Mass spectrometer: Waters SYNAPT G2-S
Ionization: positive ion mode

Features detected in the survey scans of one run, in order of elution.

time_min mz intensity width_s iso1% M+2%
3.20 240.231 3.3e2 54 - -
3.20 282.051 2.0e2 4 - -
3.20 828.257 1.9e2 16 - -
3.20 114.892 1.7e2 15 - -
3.22 407.179 1.9e2 46 - -
3.22 429.237 1.8e2 47 - -
3.23 258.278 4.0e2 36 - -
3.23 231.250 1.7e2 21 - -
3.23 209.171 1.7e2 13 - -
3.26 391.211 1.9e2 10 - -
3.26 173.079 1.6e2 12 - -
3.26 310.202 1.6e2 9 - -
3.28 787.228 3.8e2 21 - -
3.28 801.234 2.4e2 13 - -
3.28 800.230 2.3e2 11 - -
3.28 784.146 1.9e2 27 - -
3.28 360.337 1.9e2 9 - -
3.28 430.437 1.5e2 23 - -
3.30 294.927 3.7e2 13 - -
3.30 785.232 3.7e2 13 - -
3.30 242.281 2.1e2 11 - -
3.30 614.182 1.5e2 21 - -
3.31 365.156 2.9e2 26 - -
3.33 440.176 2.5e2 12 - -
3.33 542.561 2.3e2 9 - -
3.33 689.189 1.7e2 5 - -
3.35 836.240 4.3e2 6 - -
3.35 394.438 3.0e2 14 - -
3.35 436.938 3.0e2 21 - -
3.35 373.181 1.9e2 9 - -
3.35 120.966 1.9e2 25 - -
3.35 424.197 1.7e2 17 - -
3.35 149.024 1.5e2 10 - -
3.36 688.201 3.3e2 12 - -
3.36 376.354 3.1e2 19 - -
3.36 837.232 2.5e2 15 - -
3.36 518.947 1.9e2 12 - -
3.36 637.301 1.8e2 24 - -
3.38 708.125 3.2e2 22 - -
3.38 408.359 2.2e2 20 - -
3.38 836.219 2.0e2 8 - -
3.40 312.360 2.4e2 62 - -
3.40 529.513 2.1e2 7 - -
3.40 282.048 1.8e2 11 - -
3.42 366.406 3.7e2 7 - -
3.42 786.223 3.5e2 23 - -
3.42 472.446 2.2e2 8 - -
3.42 294.169 1.5e2 14 - -
3.43 306.304 3.0e2 34 - -
3.43 707.115 2.7e2 10 - -
3.43 261.129 2.2e2 17 - -
3.45 136.940 3.4e2 35 - -
3.45 785.231 3.3e2 12 - -
3.45 277.103 2.3e2 17 - -
3.48 612.185 3.5e2 11 - -
3.48 176.874 2.5e2 20 - -
3.48 357.064 1.9e2 9 - -
3.50 294.927 4.8e2 19 - -
3.50 837.227 3.3e2 18 57 -
3.50 207.032 1.9e2 28 - -
3.53 613.179 2.6e2 25 - -
3.53 689.198 2.0e2 9 - -
3.53 333.002 1.9e2 7 - -
3.55 497.230 2.4e2 12 - -
3.55 280.095 1.8e2 25 - -
3.55 213.111 1.6e2 12 - -
3.56 230.139 3.4e2 42 - -
3.56 142.034 2.3e2 8 - -
3.56 305.156 2.2e2 14 - -
3.58 837.192 1.9e2 41 - -
3.58 413.264 1.8e2 24 - -
3.60 453.206 1.9e2 12 - -
3.60 346.345 1.8e2 15 - -
3.60 198.157 1.8e2 11 - -
3.62 217.104 3.7e2 34 - -
3.62 414.950 2.8e2 16 - -
3.63 139.122 4.4e2 15 - -
3.63 183.192 2.6e2 15 - -
3.63 542.564 2.2e2 6 - -
3.63 403.407 2.0e2 16 - -
3.63 334.918 1.9e2 14 - -
3.65 418.243 2.8e2 20 - -
3.67 198.160 4.0e2 23 - -
3.67 408.359 2.3e2 10 - -
3.67 100.075 2.3e2 7 - -
3.67 158.996 2.2e2 8 - -
3.67 689.194 1.8e2 13 - -
3.67 534.917 1.6e2 8 - -
3.68 472.447 2.3e2 23 - -
3.68 309.215 1.9e2 27 - -
3.68 167.154 1.5e2 12 - -
3.70 278.952 4.8e2 14 - -
3.70 613.172 2.2e2 31 - -
3.70 409.179 2.0e2 20 - -
3.70 129.138 1.9e2 19 - -
3.70 114.893 1.7e2 11 - -
3.70 345.151 1.7e2 21 - -
3.70 374.377 1.6e2 13 - -
3.72 157.133 2.9e2 19 - -
3.72 518.944 2.4e2 12 - -
3.72 391.208 1.6e2 27 - -
3.74 143.030 2.6e2 22 - -
3.74 116.986 2.4e2 25 - -
3.74 321.130 2.4e2 13 - -
3.74 709.127 2.2e2 10 - -
3.74 500.483 2.0e2 22 - -
3.74 112.112 1.7e2 22 - -
3.75 261.130 2.2e2 11 - -
3.75 242.284 2.1e2 11 - -
3.75 260.958 1.9e2 11 - -
3.75 542.557 1.6e2 18 - -
3.77 366.407 3.0e2 14 - -
3.77 452.915 2.6e2 20 - -
3.77 180.980 1.9e2 10 - -
3.80 422.469 2.8e2 13 - -
3.80 155.974 2.7e2 37 - -
3.80 144.927 2.2e2 14 - -
3.80 424.200 1.9e2 20 - -
3.80 639.272 1.7e2 8 - -
3.82 707.115 2.8e2 9 - -
3.82 368.425 2.4e2 20 - -
3.82 173.078 2.1e2 18 - -
3.82 286.309 1.9e2 18 - -
3.82 332.360 1.7e2 7 - -
3.83 706.119 3.8e2 8 - -
3.83 257.966 3.1e2 16 - -
3.83 502.971 3.0e2 14 - -
3.83 828.262 2.0e2 10 - -
3.85 332.352 1.8e2 9 - -
3.85 529.513 1.8e2 14 - -
3.85 357.010 1.7e2 4 - -
3.85 214.252 1.5e2 5 - -
3.87 440.172 2.4e2 11 - -
3.87 221.082 2.4e2 10 - -
3.87 247.165 1.9e2 26 - -
3.87 143.032 1.7e2 13 - -
3.88 217.104 3.7e2 37 - -
3.88 188.175 3.5e2 13 - -
3.88 136.940 3.4e2 15 - -
3.88 199.180 2.1e2 10 - -
3.88 360.335 1.8e2 6 - -
3.90 375.211 2.5e2 10 - -
3.90 322.987 2.2e2 9 - -
3.90 361.956 2.1e2 5 - -
3.94 214.953 2.5e2 25 - -
3.94 354.939 1.6e2 13 - -
3.95 687.188 3.7e2 11 - -
3.95 782.133 3.3e2 11 - -
3.95 392.904 2.0e2 13 - -
3.95 837.238 1.9e2 19 - -
3.95 420.976 1.6e2 10 - -
3.97 180.979 2.3e2 11 - -
3.97 612.185 2.3e2 11 - -
3.97 260.954 2.1e2 14 - -
3.97 158.996 2.0e2 17 - -
3.99 420.966 4.9e2 31 - -
3.99 376.932 4.1e2 10 - -
3.99 102.968 3.3e2 25 - -
4.00 240.231 3.4e2 16 - -
4.00 414.949 2.6e2 8 - -
4.00 125.025 1.7e2 35 - -
4.02 214.251 1.6e2 6 - -
4.04 781.155 4.6e2 9 - -
4.04 402.407 3.6e2 43 - -
4.07 166.108 2.7e2 14 - -
4.07 409.184 2.0e2 12 - -
4.08 782.151 4.7e2 13 - -
4.08 156.065 3.1e2 13 - -
4.08 335.340 2.6e2 29 - -
4.08 346.308 1.7e2 20 - -
4.08 368.419 1.6e2 27 - -
4.10 143.118 2.5e2 19 - -
4.10 280.096 1.8e2 22 - -
4.10 332.955 1.7e2 8 - -
4.10 233.076 1.7e2 18 - -
4.12 194.117 3.8e2 12 - -
4.12 138.054 2.8e2 8 - -
4.12 181.169 2.8e2 16 - -
4.12 282.050 2.3e2 38 - -
4.12 201.110 2.1e2 11 - -
4.12 166.105 2.0e2 14 - -
4.12 403.411 1.5e2 12 - -
4.14 150.112 4.0e2 14 - -
4.14 169.095 2.9e2 5 - -
4.14 502.495 2.4e2 12 - -
4.14 126.054 2.3e2 9 - -
4.14 170.079 1.7e2 14 - -
4.14 430.436 1.7e2 31 - -
4.15 139.049 4.0e2 5 - -
4.15 183.112 2.7e2 8 - -
4.15 503.101 2.1e2 24 - -
4.15 132.101 2.0e2 15 - -
4.15 391.205 1.8e2 21 - -
4.15 121.039 1.8e2 8 - -
4.15 408.360 1.7e2 31 - -
4.15 392.242 1.6e2 15 - -
4.17 123.056 2.5e2 14 - -
4.17 402.096 2.2e2 12 - -
4.17 173.078 2.0e2 8 - -
4.17 401.118 2.0e2 9 - -
